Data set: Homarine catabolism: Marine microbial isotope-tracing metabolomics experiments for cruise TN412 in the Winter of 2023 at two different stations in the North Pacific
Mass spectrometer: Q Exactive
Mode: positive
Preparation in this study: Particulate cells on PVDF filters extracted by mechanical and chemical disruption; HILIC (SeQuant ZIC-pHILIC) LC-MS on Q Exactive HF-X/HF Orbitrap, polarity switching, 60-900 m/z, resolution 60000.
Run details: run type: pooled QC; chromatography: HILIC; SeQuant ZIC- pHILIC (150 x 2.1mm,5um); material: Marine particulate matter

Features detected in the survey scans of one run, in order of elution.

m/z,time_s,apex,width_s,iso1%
92.058,402,2.8e4,9,-
145.079,402,1.4e5,5,-
112.421,402,4.7e4,16,-
226.053,402,3.4e4,5,-
340.268,402,3.1e4,7,-
227.185,402,2.5e4,25,-
260.161,402,2.4e4,9,-
95.025,403,1.0e5,35,-
234.186,403,5.9e4,60,-
153.091,403,2.4e4,11,-
137.046,404,1.4e5,18,-
385.147,404,3.4e4,12,-
266.007,404,2.9e4,19,-
142.123,404,2.7e4,11,-
93.045,404,2.7e4,29,-
268.104,404,2.6e4,15,-
123.056,404,2.5e4,6,-
89.108,405,9.4e4,74,-
384.359,405,4.7e4,21,-
174.113,405,3.5e4,26,-
335.979,405,3.1e4,20,-
198.124,405,2.5e4,17,-
380.192,406,9.8e4,16,-
228.123,406,4.8e4,50,-
112.050,406,3.7e4,10,-
183.102,406,3.4e4,22,-
522.014,407,2.6e4,23,-
124.041,407,2.5e4,14,-
144.102,407,2.4e4,7,-
114.128,408,3.8e4,59,-
97.065,408,2.9e4,22,-
108.081,408,2.7e4,45,-
172.153,408,2.5e4,11,-
116.017,408,2.5e4,11,-
120.066,408,2.4e4,12,-
200.034,410,6.9e4,18,-
330.264,410,3.9e4,6,-
423.183,410,3.0e4,16,-
205.155,410,2.5e4,13,-
82.053,410,2.4e4,17,-
200.049,411,4.4e4,13,-
89.060,411,3.0e4,54,-
95.019,411,2.6e4,32,-
415.212,411,2.6e4,14,-
198.113,411,2.5e4,20,-
225.208,412,1.8e5,103,-
112.051,412,6.9e4,9,-
167.090,412,5.7e4,21,-
112.421,412,4.3e4,11,-
162.900,412,2.8e4,9,-
222.113,412,2.7e4,14,-
95.061,413,2.2e5,188,-
103.055,413,5.6e4,19,-
121.078,413,3.3e4,16,-
332.186,413,3.1e4,24,-
230.140,413,3.0e4,19,-
139.988,413,2.9e4,12,-
186.113,414,8.4e4,18,-
86.061,415,2.3e5,158,-
113.110,415,1.7e5,9,-
192.123,415,9.8e4,20,-
352.072,415,3.5e4,42,-
91.051,415,2.9e4,29,-
89.080,415,2.6e4,48,-
135.102,415,2.5e4,7,-
128.082,415,2.5e4,17,-
226.211,415,2.5e4,15,-
340.268,416,4.2e4,13,-
282.030,416,3.5e4,29,-
203.092,416,3.0e4,28,-
245.150,416,2.9e4,43,-
167.083,417,4.3e4,14,-
66.035,417,3.7e4,18,-
164.137,417,3.5e4,20,-
215.088,417,2.8e4,24,-
186.124,417,2.5e4,14,-
174.137,419,2.3e5,18,-
155.082,419,2.7e4,7,-
103.956,419,2.7e4,31,-
319.055,419,2.4e4,17,-
128.131,420,1.4e5,18,-
112.421,420,4.1e4,6,-
112.175,420,3.9e4,7,-
102.128,421,3.0e4,21,-
169.122,421,2.5e4,12,-
60.058,421,2.4e4,26,-
127.125,422,3.3e4,18,-
167.107,422,3.2e4,41,-
401.248,422,2.9e4,23,-
112.025,422,2.9e4,78,-
384.403,422,2.6e4,37,-
112.087,423,1.0e5,88,-
421.174,423,2.6e4,11,-
266.007,423,2.4e4,15,-
177.055,424,5.1e4,30,-
274.057,424,3.8e4,6,-
188.092,424,3.4e4,13,-
116.017,424,2.8e4,15,-
126.066,425,2.6e4,10,-
85.077,425,2.6e4,22,-
165.139,425,2.5e4,7,-
149.117,425,3.2e4,9,-
128.071,425,2.9e4,20,-
124.076,425,2.6e4,8,-
339.088,425,2.5e4,8,-
170.118,426,2.9e4,20,-
226.108,426,2.7e4,13,-
506.040,426,2.6e4,27,-
215.077,426,2.6e4,24,-
312.026,426,2.4e4,19,-
96.081,427,8.5e4,30,-
172.097,427,4.9e4,6,-
115.095,427,3.4e4,31,-
233.112,427,2.4e4,10,-
112.421,428,4.3e4,7,-
140.959,428,3.7e4,20,-
82.053,428,3.0e4,10,-
262.144,428,2.9e4,9,-
65.027,428,2.5e4,10,-
316.285,428,2.4e4,21,-
113.108,429,1.1e5,23,-
84.064,429,5.4e4,41,-
174.132,429,3.8e4,15,-
147.081,429,3.4e4,35,-
112.076,429,2.7e4,25,-
184.920,429,2.6e4,10,-
84.081,430,4.0e4,19,-
153.139,430,3.4e4,82,-
148.039,430,3.0e4,27,-
227.184,430,2.9e4,12,-
112.175,431,2.5e4,5,-
122.097,432,3.3e4,16,-
142.123,432,2.8e4,58,-
198.113,432,2.8e4,7,-
368.022,432,2.8e4,15,-
205.082,432,2.6e4,15,-
166.050,433,3.9e4,44,-
204.079,433,3.0e4,15,-
199.181,434,2.5e4,10,-
107.086,434,2.5e4,21,-
99.056,435,1.3e5,124,-
312.041,436,1.8e5,261,-
392.288,436,4.1e4,44,-
135.102,436,3.5e4,22,-
245.096,436,2.9e4,12,-
170.129,436,2.4e4,24,-
138.043,437,9.8e4,17,-
175.002,437,9.3e4,12,-
96.081,437,7.9e4,16,-
159.028,437,6.3e4,14,-
120.066,437,3.1e4,26,-
95.019,437,2.5e4,18,-
266.007,437,3.2e4,9,-
162.076,437,2.8e4,34,-
125.071,438,8.5e4,129,-
165.076,439,4.4e4,29,-
266.054,439,3.2e4,13,-
113.048,439,3.1e4,12,-
352.047,440,3.5e4,12,-
150.078,440,3.0e4,10,-
168.150,440,2.6e4,13,-
209.069,441,1.3e5,136,-
330.264,441,3.1e4,27,-
228.098,442,9.0e4,14,-
182.103,442,7.3e4,28,-
340.349,442,5.0e4,20,-
225.124,442,2.9e4,53,-
312.026,443,2.6e4,6,-
164.092,444,2.6e4,14,-
196.064,445,6.0e4,16,-
112.062,445,5.7e4,6,-
97.040,445,3.7e4,21,-
103.095,445,2.6e4,21,-
104.038,445,2.5e4,9,-
62.983,446,2.4e5,4,-
94.046,446,1.8e5,4,-
75.056,446,1.4e5,73,-
111.092,446,1.2e5,4,-
101.072,446,1.1e5,5,-
122.007,446,1.1e5,4,-
103.087,446,9.2e4,79,-
73.077,446,9.1e4,4,-
168.069,446,8.6e4,6,-
195.123,446,8.0e4,4,-
85.077,446,8.0e4,5,-
117.066,446,7.5e4,5,-
148.097,446,6.9e4,5,-
64.017,446,5.4e4,7,-
109.076,446,5.4e4,19,-
329.280,446,4.9e4,68,-
158.081,446,4.8e4,75,-
128.082,446,3.7e4,14,-
91.051,446,3.2e4,14,-
72.045,446,3.0e4,15,-
108.081,446,2.6e4,7,-
113.071,446,2.4e4,5,-
506.040,447,2.9e4,13,-
226.054,447,2.6e4,9,-
103.956,447,2.5e4,28,-
262.144,447,2.5e4,17,-
